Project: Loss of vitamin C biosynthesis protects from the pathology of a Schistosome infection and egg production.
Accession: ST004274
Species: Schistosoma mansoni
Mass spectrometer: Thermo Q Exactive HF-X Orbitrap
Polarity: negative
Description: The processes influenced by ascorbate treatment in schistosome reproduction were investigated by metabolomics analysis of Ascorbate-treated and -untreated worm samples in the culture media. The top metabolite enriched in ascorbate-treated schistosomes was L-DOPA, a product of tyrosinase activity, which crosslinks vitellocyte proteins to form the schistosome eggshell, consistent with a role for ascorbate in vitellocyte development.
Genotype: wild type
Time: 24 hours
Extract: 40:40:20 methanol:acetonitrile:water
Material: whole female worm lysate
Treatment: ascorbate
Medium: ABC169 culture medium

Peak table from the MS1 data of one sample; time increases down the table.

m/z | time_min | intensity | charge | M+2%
217.145 | 1.28 | 1.6e6 | - | -
259.119 | 1.28 | 1.6e6 | - | -
287.223 | 1.28 | 1.4e6 | - | -
181.087 | 1.28 | 1.4e6 | - | -
275.150 | 1.28 | 1.3e6 | - | -
117.019 | 1.28 | 1.2e6 | - | -
231.124 | 1.28 | 1.1e6 | - | -
225.077 | 1.28 | 1.1e6 | - | -
195.066 | 1.30 | 2.7e6 | - | -
528.309 | 1.30 | 2.6e6 | - | -
307.112 | 1.30 | 2.4e6 | - | -
189.113 | 1.30 | 2.3e6 | - | -
452.278 | 1.30 | 2.2e6 | - | -
497.167 | 1.30 | 2.1e6 | - | -
167.071 | 1.30 | 1.9e6 | - | -
151.040 | 1.30 | 1.7e6 | - | -
478.294 | 1.30 | 1.7e6 | - | -
572.292 | 1.30 | 1.6e6 | - | -
227.139 | 1.30 | 1.6e6 | - | -
73.029 | 1.30 | 1.3e6 | - | -
201.077 | 1.30 | 1.2e6 | - | -
647.321 | 1.30 | 1.2e6 | - | -
504.310 | 1.30 | 1.2e6 | - | -
261.135 | 1.30 | 1.2e6 | - | -
211.098 | 1.30 | 9.8e5 | - | -
435.252 | 1.32 | 2.7e6 | - | -
409.236 | 1.32 | 2.0e6 | - | -
283.119 | 1.32 | 1.9e6 | - | -
306.077 | 1.32 | 1.8e6 | - | -
437.268 | 1.32 | 1.5e6 | - | -
508.304 | 1.32 | 1.3e6 | - | -
258.146 | 1.32 | 1.1e6 | - | -
225.088 | 1.32 | 1.1e6 | - | -
161.082 | 1.32 | 1.1e6 | - | -
386.146 | 1.32 | 1.1e6 | - | -
115.099 | 1.32 | 9.6e5 | - | -
479.197 | 1.32 | 9.1e5 | - | -
236.093 | 1.32 | 8.3e5 | - | -
568.362 | 1.32 | 8.1e5 | - | -
483.252 | 1.32 | 7.3e5 | - | -
